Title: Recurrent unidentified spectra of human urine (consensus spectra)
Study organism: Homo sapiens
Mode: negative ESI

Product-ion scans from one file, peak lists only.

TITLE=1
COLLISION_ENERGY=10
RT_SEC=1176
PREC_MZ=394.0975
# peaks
[264.9463,1]; [394.0966,100]

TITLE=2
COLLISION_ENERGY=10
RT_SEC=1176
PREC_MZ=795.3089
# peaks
[397.1498,100]; [398.1533,11]

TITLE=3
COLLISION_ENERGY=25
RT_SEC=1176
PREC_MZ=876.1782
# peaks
[113.0220,6]; [184.9520,7]; [227.9344,6]; [257.0780,8]; [287.9557,6]; [290.0231,8];
[348.0283,44]; [349.0352,15]; [361.0364,28]; [403.0477,6]; [403.9666,100]; [404.9694,9];
[405.0265,6]; [433.1104,8]; [464.0394,67]; [465.0466,41]

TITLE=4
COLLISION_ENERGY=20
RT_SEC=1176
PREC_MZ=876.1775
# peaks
[348.0282,18]; [349.0352,5]; [361.0363,8]; [403.9667,86]; [404.9701,7]; [433.1100,8];
[464.0394,100]; [465.0462,51]; [640.0719,23]; [641.0753,4]

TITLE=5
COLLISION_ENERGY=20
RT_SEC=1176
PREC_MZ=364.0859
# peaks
[113.0235,1]; [364.0856,100]

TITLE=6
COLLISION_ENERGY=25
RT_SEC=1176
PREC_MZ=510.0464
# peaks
[96.9588,15]; [113.0231,12]; [116.9272,33]; [154.9429,20]; [186.9324,9]; [227.9353,21];
[256.9386,20]; [274.9492,35]; [290.0239,21]; [317.0114,9]; [333.0432,15]; [335.0221,62];
[348.0292,18]; [378.0401,11]; [438.0612,11]; [464.0405,100]; [465.0456,29]; [510.0462,32]

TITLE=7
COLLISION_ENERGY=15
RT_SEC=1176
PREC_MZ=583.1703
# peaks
[162.0229,100]

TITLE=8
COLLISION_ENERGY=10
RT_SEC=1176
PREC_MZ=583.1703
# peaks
[162.0229,100]; [291.0811,9]

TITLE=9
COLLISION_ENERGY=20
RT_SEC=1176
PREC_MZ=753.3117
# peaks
[85.0290,4]; [113.0243,30]; [175.0247,19]; [338.0878,5]; [343.0858,19]; [365.0679,100];
[414.2149,11]; [464.2194,12]; [640.2507,10]; [753.3108,22]

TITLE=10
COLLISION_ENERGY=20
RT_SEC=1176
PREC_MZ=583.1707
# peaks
[162.0230,100]

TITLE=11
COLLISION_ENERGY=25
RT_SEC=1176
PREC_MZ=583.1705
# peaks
[162.0229,100]

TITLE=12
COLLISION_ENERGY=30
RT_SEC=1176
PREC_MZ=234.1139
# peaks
[116.0716,100]
